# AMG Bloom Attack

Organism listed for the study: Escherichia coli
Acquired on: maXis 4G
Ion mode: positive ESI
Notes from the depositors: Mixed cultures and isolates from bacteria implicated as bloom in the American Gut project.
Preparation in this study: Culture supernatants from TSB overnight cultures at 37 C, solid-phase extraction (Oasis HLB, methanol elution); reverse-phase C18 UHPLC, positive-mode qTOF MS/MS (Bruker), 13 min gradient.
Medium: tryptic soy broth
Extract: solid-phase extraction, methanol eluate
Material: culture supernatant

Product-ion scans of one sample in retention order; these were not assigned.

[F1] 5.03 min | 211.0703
84.0456   12; 86.0658   123
93.0067   15; 98.0269   45
114.0499   53; 116.0763   14
126.0363   9; 127.0493   12
128.0423   10; 130.9602   11
138.0775   52; 153.0172   19
153.1143   12; 154.0194   86
155.0227   14; 155.1023   17
157.9796   12; 166.0707   12
167.0024   12; 182.0512   16
183.0856   56; 184.0906   9
184.9976   14; 185.0927   25
189.0191   11; 196.0125   11
198.0335   14; 211.0707   999

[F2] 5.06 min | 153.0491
96.9959   666; 97.0389   666
98.0270   644; 107.0174   289
110.0172   422; 117.8879   621
123.0501   999; 135.0489   932
139.0027   577; 140.9788   754

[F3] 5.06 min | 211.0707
79.0289   14; 84.0508   14
84.9325   11; 86.0660   154
98.0257   60; 99.0290   11
114.0516   12; 115.9161   14
119.0337   18; 122.0413   13
125.0257   11; 127.0449   11
138.0887   11; 145.9412   19
153.0119   23; 154.0212   46
155.0285   15; 166.0138   13
166.0657   12; 183.0179   14
183.0865   58; 185.1096   12
187.0074   11; 195.0517   11
201.2033   13; 205.9004   14
209.0504   19; 211.0717   999

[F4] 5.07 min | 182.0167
84.0506   245; 109.0631   70
110.0336   164; 111.0542   84
112.9977   74; 113.0338   141
121.0242   97; 125.0094   70
125.0223   74; 127.0767   117
130.9382   70; 133.9268   94
133.9673   74; 134.0046   97
135.0467   97; 136.0354   74
138.0153   134; 138.0693   80
140.0108   94; 153.0909   248
155.0600   121; 155.9370   90
159.9923   70; 163.9857   111
164.0231   117; 166.0170   117
168.9961   114; 182.0163   999

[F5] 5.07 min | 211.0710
86.0653   291; 87.0717   14
97.0324   29; 98.0258   79
114.0476   65; 135.0471   18
138.0774   75; 140.1013   14
150.0773   14; 154.0182   47
155.0995   60; 156.9320   18
166.0643   15; 166.9730   12
173.9435   16; 176.0433   12
183.0829   103; 185.1036   22
187.9468   23; 192.8387   12
209.0498   35; 211.0711   999

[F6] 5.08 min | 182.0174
95.0523   58; 97.9617   58
114.0509   78; 116.0285   81
123.0702   98; 127.0770   60
131.0103   60; 133.9674   63
134.0111   69; 137.0480   86
138.0102   72; 139.0354   115
140.0195   92; 141.0737   121
148.9875   75; 153.0860   389
154.9752   72; 155.0103   89
155.0623   92; 157.0155   63
158.9606   86; 159.9628   83
159.9947   69; 164.0185   170
165.1056   138; 169.0006   63
170.2083   66; 182.0168   999

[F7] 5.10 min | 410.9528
98.9387   37; 99.9379   33
170.0820   38; 172.8911   33
175.8416   32; 183.0863   35
211.9388   40; 215.0549   57
219.0373   48; 224.9871   56
226.9687   48; 247.0559   33
247.9930   32; 253.0025   44
259.0123   46; 271.0552   33
288.8536   46; 289.0135   37
293.0622   46; 297.9665   33
305.0339   35; 308.1057   43
309.0269   32; 312.9357   35
352.9238   46; 400.0198   40
408.9583   32; 410.9529   999

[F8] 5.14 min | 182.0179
96.9819   72; 121.0327   87
123.0478   117; 124.0704   68
135.0466   90; 138.0536   113
139.0217   75; 153.0851   298
154.9886   79; 155.0647   271
158.8847   87; 158.9179   83
164.0182   98; 169.0023   121
182.0187   999

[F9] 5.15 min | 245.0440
92.0245   73; 98.0248   77
120.0386   660; 121.0358   137
124.0445   227; 128.0628   86
130.0400   107; 139.0364   90
143.0778   99; 153.8293   77
154.0211   339; 155.0204   283
177.0456   133; 181.0443   236
185.9674   90; 186.8743   73
187.0263   64; 189.0483   94
202.9663   56; 203.0752   103
211.0755   81; 217.9851   150
220.8397   77; 227.0094   107
231.0191   129; 238.8366   124
241.9612   107; 245.0453   999

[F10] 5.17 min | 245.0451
86.0697   241; 98.0274   164
98.9519   47; 99.0242   70
102.0158   114; 103.0209   90
110.0276   60; 120.0434   271
124.0492   74; 146.0525   67
153.0550   74; 154.0208   414
156.0216   70; 168.9257   50
172.0505   117; 181.0320   174
201.0746   84; 204.7710   77
212.0689   67; 217.0593   67
218.9408   117; 220.8356   114
221.0734   67; 228.1266   97
233.0919   127; 234.0357   97
238.9875   97; 245.0433   999

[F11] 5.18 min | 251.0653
81.0151   84; 82.0218   84
83.0299   131; 86.0662   137
109.0640   84; 110.0317   273
111.0311   92; 115.9595   100
153.0159   82; 159.9748   58
166.0052   79; 175.0399   55
178.0739   213; 179.0424   76
181.0366   82; 183.0464   58
190.0672   68; 195.0904   50
203.8113   74; 208.0800   100
211.0758   68; 219.0771   89
226.8812   76; 232.0450   71
233.0608   58; 239.9160   76
241.0307   58; 251.0640   999

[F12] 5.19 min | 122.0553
105.0330   999; 108.0337   63
122.0525   249

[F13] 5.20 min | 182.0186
87.0651   237; 111.0060   91
122.9958   111; 127.0792   178
130.0629   79; 136.0318   95
138.0359   83; 139.0347   213
140.0236   162; 141.8883   75
146.0331   67; 147.0153   111
147.0382   67; 152.0431   75
153.0552   118; 153.0864   466
155.0614   296; 159.9124   186
164.0144   122; 164.9903   59
167.9939   126; 175.9789   55
176.0129   87; 182.0202   999

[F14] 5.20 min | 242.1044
85.0388   64; 111.0780   75
112.0348   139; 112.9971   83
113.0656   120; 114.0018   48
114.9979   64; 120.0395   206
122.0090   75; 129.0591   187
141.0545   280; 151.0603   64
151.9186   51; 153.0912   88
159.0146   53; 163.0573   56
180.0781   51; 181.0342   67
200.0418   51; 203.0069   53
217.0059   83; 218.0488   91
220.1255   75; 221.0358   85
222.9918   91; 225.0868   558
226.0878   125; 242.1015   999

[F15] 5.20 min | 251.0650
81.0163   106; 86.0653   72
89.0843   162; 110.0329   539
111.0261   79; 111.0388   121
115.0129   109; 130.0005   87
130.9936   117; 135.0256   94
135.0619   94; 138.0335   102
165.0578   90; 166.0026   79
178.0775   215; 179.0786   64
180.0468   68; 193.0291   87
203.8050   87; 223.0993   121
224.0516   90; 235.0428   113
236.0311   90; 236.9433   64
242.9792   79; 249.0507   90
251.0635   999

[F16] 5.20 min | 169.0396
98.0262   231; 112.9976   47
113.0648   144; 126.0597   56
140.0147   97; 140.0812   64
141.0861   32; 146.9469   64
151.0328   105; 167.0617   67
169.0402   999

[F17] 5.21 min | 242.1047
84.0504   120; 86.0667   147
96.0547   34; 120.0384   56
124.0318   31; 132.0520   35
136.0214   30; 137.0129   44
141.0531   119; 152.0110   26
152.0943   36; 154.0252   93
169.0376   44; 182.9392   24
184.0576   25; 196.9445   23
197.0546   26; 197.0991   58
198.1013   23; 215.0426   30
218.7989   21; 220.0221   39
225.0457   63; 225.0835   363
226.0885   64; 233.2794   31
238.9364   26; 242.1051   999

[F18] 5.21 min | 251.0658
82.0280   77; 83.0334   66
86.0666   71; 110.0332   232
110.0657   64; 164.8647   29
178.0725   168; 187.9386   57
190.0663   35; 195.0340   49
207.0607   69; 207.1021   33
212.7968   40; 223.0782   95
228.9942   35; 231.0702   60
234.0454   55; 235.0443   51
241.0360   139; 249.0339   80
251.0666   999

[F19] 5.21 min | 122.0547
105.0349   999; 106.0356   46
122.0539   66

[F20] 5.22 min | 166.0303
84.9291   127; 95.0281   176
108.8675   79; 111.0045   70
118.9105   79; 120.0395   999
121.0381   58; 122.0478   82
124.0439   88; 125.9460   64
130.9916   88; 131.0149   48
139.0104   94; 139.0411   91
140.0000   76; 143.9505   94
149.0560   67; 161.9581   61

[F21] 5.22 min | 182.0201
81.0947   45; 84.0363   66
84.9318   79; 86.0661   87
100.0124   68; 108.0435   73
109.9968   71; 110.0324   66
112.0691   84; 118.0244   45
119.0293   34; 119.9537   37
123.0370   45; 127.0796   152
137.0283   58; 140.0224   118
140.9202   66; 152.0448   47
153.0863   304; 154.0858   47
154.9586   34; 155.0634   147
164.0164   89; 164.0672   45
176.0634   92; 182.0182   999

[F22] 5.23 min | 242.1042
84.0506   74; 86.0662   94
100.0401   40; 112.0378   76
112.9990   132; 113.0676   49
120.1631   29; 121.0344   76
124.0326   114; 125.0295   63
141.0553   168; 142.0523   52
147.0701   74; 151.9981   56
170.0515   47; 181.0272   78
192.8265   47; 197.0998   52
207.0287   81; 207.0821   69
211.0360   43; 212.9822   52
225.0853   688; 226.0836   139
242.1054   999

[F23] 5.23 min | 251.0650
81.0179   118; 86.0644   96
95.0274   173; 99.0178   106
100.0426   86; 100.9585   80
110.0332   525; 123.0499   70
124.0796   80; 125.0654   61
135.0299   74; 135.9607   64
137.0163   67; 149.0024   61
151.0335   102; 156.0254   80
178.0622   70; 190.0516   83
197.0867   83; 203.8723   80
205.0677   99; 206.0626   67
208.0123   86; 223.0798   70
228.0482   96; 240.0267   93
244.9249   80; 251.0652   999

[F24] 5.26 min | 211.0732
81.0038   13; 82.0277   16
86.0666   110; 98.0218   27
109.0614   8; 114.0535   20
114.9968   10; 126.0335   9
127.0334   12; 134.0151   10
135.0480   15; 137.0218   10
138.0795   76; 139.0820   18
147.1556   9; 154.0223   63
155.0690   11; 155.1024   18
156.0397   8; 160.9960   10
173.0417   10; 177.0219   8
183.0857   26; 194.0519   11
195.0520   10; 197.0538   8
204.9062   13; 211.0721   999

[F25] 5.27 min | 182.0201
86.0673   111; 98.9517   57
111.0545   83; 119.9177   115
130.0236   68; 146.0285   65
151.9285   40; 153.0502   61
153.0877   205; 155.0654   413
156.0874   93; 159.9187   65
160.9338   65; 164.0037   165
165.0469   151; 168.9980   101
170.0136   79; 171.9250   115
176.9932   57; 182.0220   999

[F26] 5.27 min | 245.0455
98.0260   84; 114.9932   118
116.0228   50; 116.9274   122
124.0433   126; 132.9177   88
154.0189   59; 163.0414   92
197.0609   55; 211.0766   105
217.0598   46; 221.0746   105
230.0337   164; 245.0453   999

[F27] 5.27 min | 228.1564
81.0443   62; 102.0584   126
111.0769   41; 114.0533   64
123.0520   38; 125.0512   64
139.0418   60; 152.9357   51
154.0542   51; 156.0398   58
181.0122   28; 181.0360   399
181.8961   62; 186.0368   68
186.8818   36; 195.0442   83
199.1125   36; 204.9339   51
210.9919   30; 211.0360   81
228.1569   999

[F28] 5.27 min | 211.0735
86.0672   164; 87.0681   19
95.0388   23; 98.0259   109
100.0394   10; 113.0301   20
114.0538   60; 125.9437   27
127.0415   13; 130.0180   12
138.0495   12; 138.0851   57
139.0659   14; 140.0877   15
143.0741   13; 154.0215   56
155.0319   27; 155.1015   29
163.9299   13; 168.0210   16
183.0854   50; 183.1105   17
188.0143   19; 193.0662   14
194.0514   15; 195.0282   17
197.0676   16; 211.0726   999

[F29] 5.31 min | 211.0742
85.0147   17; 86.0652   171
87.0668   14; 98.0271   109
100.0386   9; 111.0241   15
114.0538   19; 117.0319   18
125.0286   17; 126.0390   18
130.8946   17; 138.0858   49
140.0983   14; 141.0561   22
150.0800   10; 154.0225   110
156.0995   13; 159.9754   12
166.0723   9; 176.9448   14
180.0066   13; 183.0895   59
184.0913   11; 185.0669   14
185.1037   13; 194.0529   23
195.0456   13; 211.0749   999

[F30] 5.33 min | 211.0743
85.9638   12; 86.0676   168
87.0698   22; 98.0259   58
98.0420   12; 114.0539   58
122.0432   8; 138.0802   30
153.0100   12; 154.0228   26
155.0274   8; 155.1028   9
157.1136   9; 159.9708   10
163.9117   10; 165.0530   13
183.0903   83; 184.0912   8
188.9794   12; 189.0044   10
194.0500   10; 195.0133   9
211.0748   999

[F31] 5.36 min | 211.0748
86.0670   129; 92.9882   13
95.0527   13; 98.0111   7
98.0289   40; 110.0212   11
110.0677   13; 114.0479   31
122.0358   14; 127.0474   11
137.0235   7; 138.0644   11
138.0800   42; 153.0151   22
153.9915   11; 154.0150   13
154.0297   13; 155.1022   27
157.9824   9; 165.0075   11
166.0666   7; 167.1041   28
178.0306   15; 183.0961   11
184.0850   10; 211.0744   999

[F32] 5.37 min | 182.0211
97.0404   80; 111.0527   88
119.0070   96; 120.0353   124
126.9642   60; 140.0237   228
141.9021   64; 142.0032   92
151.0379   88; 153.0883   112
154.0948   80; 155.0693   188
164.0191   188; 164.9746   80
165.0474   92; 167.0437   108
182.0199   999

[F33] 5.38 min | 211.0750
74.9041   12; 84.0505   11
86.0671   181; 96.0495   13
98.0267   45; 99.0245   9
110.0571   13; 114.0531   30
127.0438   19; 136.0307   11
138.0363   12; 138.0856   23
150.0386   13; 153.9967   14
154.0236   103; 155.0295   20
165.0736   13; 180.0301   20
182.0206   16; 182.0562   11
183.0876   61; 184.0929   12
185.0639   14; 194.0555   23
211.0758   999

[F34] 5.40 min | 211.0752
84.9295   10; 86.0678   138
86.9436   14; 98.0281   63
99.0249   11; 114.0525   20
119.0461   10; 123.0414   18
124.0494   14; 128.0448   16
136.0371   16; 138.0845   23
140.0994   9; 150.9828   11
154.0252   63; 155.0211   11
155.1018   29; 156.0166   21
156.1071   16; 166.0345   12
183.0635   6; 183.0904   54
184.1028   18; 185.1034   22
189.9603   13; 193.0650   17
211.0755   999

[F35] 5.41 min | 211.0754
86.0680   214; 87.0713   11
98.0283   84; 110.0369   14
112.9545   10; 114.0531   47
118.0229   28; 125.0279   17
127.0422   19; 138.0825   34
139.0841   11; 144.9253   14
144.9972   22; 154.0229   38
155.0286   14; 167.0003   14
170.0433   17; 173.0552   13
183.0900   48; 184.0834   12
189.0190   14; 193.0126   13
194.0486   12; 211.0758   999

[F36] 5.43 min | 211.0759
86.0672   141; 87.0679   20
89.9859   21; 98.0269   71
100.0433   18; 103.8838   13
110.0258   18; 111.0049   12
113.0718   26; 114.0545   34
116.9288   12; 135.0693   18
138.0813   48; 139.0829   10
148.9586   20; 154.0216   48
155.0327   13; 155.1054   12
156.0353   17; 166.0004   12
166.0778   18; 178.9354   9
181.0573   17; 183.0877   66
184.0897   31; 185.1026   14
189.0195   29; 211.0757   999

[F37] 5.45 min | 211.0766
86.0399   19; 86.0675   143
90.9499   19; 97.0010   17
98.0270   33; 110.0243   16
111.9916   15; 114.0533   39
120.0420   15; 126.0447   13
127.0474   18; 138.0831   47
140.0979   17; 152.0235   35
153.0039   16; 154.0243   45
155.1032   69; 162.9768   14
183.0702   15; 183.0919   106
184.0479   15; 211.0766   999

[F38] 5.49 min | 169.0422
80.0238   52; 97.9587   85
98.9436   68; 101.0741   68
141.0593   310; 151.0409   101
152.0549   64; 166.0190   197
169.0428   999

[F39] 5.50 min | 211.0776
86.0686   216; 87.0752   18
97.0348   21; 98.0287   131
114.0554   90; 121.0317   30
125.0398   12; 138.0792   48
139.0886   14; 140.1008   16
153.0211   11; 154.0233   89
155.0367   17; 156.0256   10
162.0901   19; 167.0645   10
181.0531   17; 182.9863   17
183.0873   57; 185.0883   10
185.1069   22; 194.0533   12
211.0781   999

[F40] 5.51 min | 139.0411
96.0499   49; 97.9653   61
109.0453   54; 121.0382   448
139.0417   999

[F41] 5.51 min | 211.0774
81.0180   11; 82.0298   12
86.0680   179; 87.0704   19
98.0281   92; 99.0322   13
110.0361   18; 114.0535   50
127.0269   11; 137.0251   13
138.0789   37; 140.0879   12
148.9759   11; 154.0236   65
155.1088   15; 160.0319   12
166.0619   11; 166.9609   7
183.0899   65; 183.1485   11
184.0934   33; 186.9234   10
187.8929   11; 192.0092   9
194.0527   17; 195.0549   7
196.0671   17; 211.0767   999

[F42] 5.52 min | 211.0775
86.0680   119; 87.0681   22
94.9755   10; 97.0325   14
98.0257   52; 99.0296   15
114.0515   15; 123.0424   12
126.0806   13; 127.0471   15
137.0320   28; 138.0830   49
154.0219   60; 155.0300   11
155.1051   40; 166.9733   14
168.0262   15; 183.0895   72
194.0531   17; 211.0772   999

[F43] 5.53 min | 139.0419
94.9862   40; 95.0642   31
95.1176   47; 96.0356   74
109.0229   65; 109.0402   110
110.0545   47; 121.0368   343
139.0435   999

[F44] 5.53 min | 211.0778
86.0681   226; 98.0294   42
113.0729   13; 114.0519   27
121.9334   13; 124.0083   12
127.0115   14; 137.0267   11
138.0837   40; 139.0040   12
139.0827   12; 140.0992   26
141.0597   14; 148.8537   12
152.0332   12; 154.0271   45
155.1041   33; 156.0873   12
183.0886   65; 188.9144   21
192.0420   11; 193.0170   12
208.9086   19; 209.0678   13
211.0778   999

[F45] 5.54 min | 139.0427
96.0382   81; 96.8633   55
109.0407   55; 116.9274   40
120.0308   62; 121.0003   72
121.0372   205; 123.0684   51
126.9160   47; 126.9323   62
133.9876   68; 136.0089   70
139.0406   999

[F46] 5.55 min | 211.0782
86.0689   154; 91.0245   17
98.0281   58; 113.0347   8
114.0504   21; 120.9802   8
126.0006   10; 138.0860   47
153.0087   12; 154.0247   77
155.0296   17; 155.1010   10
155.9146   12; 156.1118   12
165.0505   7; 172.0543   20
177.0476   13; 183.0940   69
184.0775   11; 184.0984   8
185.0985   7; 196.0594   15
204.8709   10; 211.0783   999

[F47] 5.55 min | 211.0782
81.0247   14; 86.0686   182
87.0732   30; 97.9901   12
98.0266   51; 114.0555   39
115.0603   14; 125.0328   11
138.0862   20; 143.9304   11
152.9687   20; 154.0211   51
154.0405   21; 155.1085   36
167.0985   14; 168.1137   8
170.9066   17; 183.0899   112
185.0952   11; 187.0142   17
195.0781   9; 209.0543   11
211.0779   999

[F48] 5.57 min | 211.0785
86.0684   116; 87.0753   9
98.0288   64; 110.0389   14
112.0441   13; 114.0546   30
122.0498   7; 137.0297   9
138.0824   30; 140.0954   7
143.9514   15; 153.0211   19
154.0262   74; 155.0305   9
155.1056   15; 165.0847   9
166.0072   16; 166.9377   13
168.0096   9; 182.8573   8
183.0942   73; 184.0906   8
184.9716   10; 185.1041   12
193.0785   15; 194.0488   8
211.0788   999

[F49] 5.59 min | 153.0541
107.0277   103; 110.0257   301
111.9449   73; 115.9674   99
122.0486   44; 126.9985   70
135.0495   353; 153.0556   999

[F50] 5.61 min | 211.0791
81.0061   9; 84.9333   15
86.0687   191; 98.0278   61
99.0319   18; 109.0016   12
111.0263   18; 114.0539   33
127.0467   41; 127.0896   16
138.0849   51; 140.1014   11
141.9306   12; 152.9527   13
154.0241   55; 155.0332   15
155.1066   15; 163.9615   13
164.0330   19; 166.0682   8
166.9698   17; 168.0871   16
170.0082   16; 183.0927   91
184.0757   14; 192.9480   10
211.0792   999

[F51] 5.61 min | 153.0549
85.0531   84; 95.0270   69
109.0457   138; 110.0269   111
118.9067   88; 123.0453   88
135.0507   375; 138.9633   96
139.0166   107; 153.0556   999
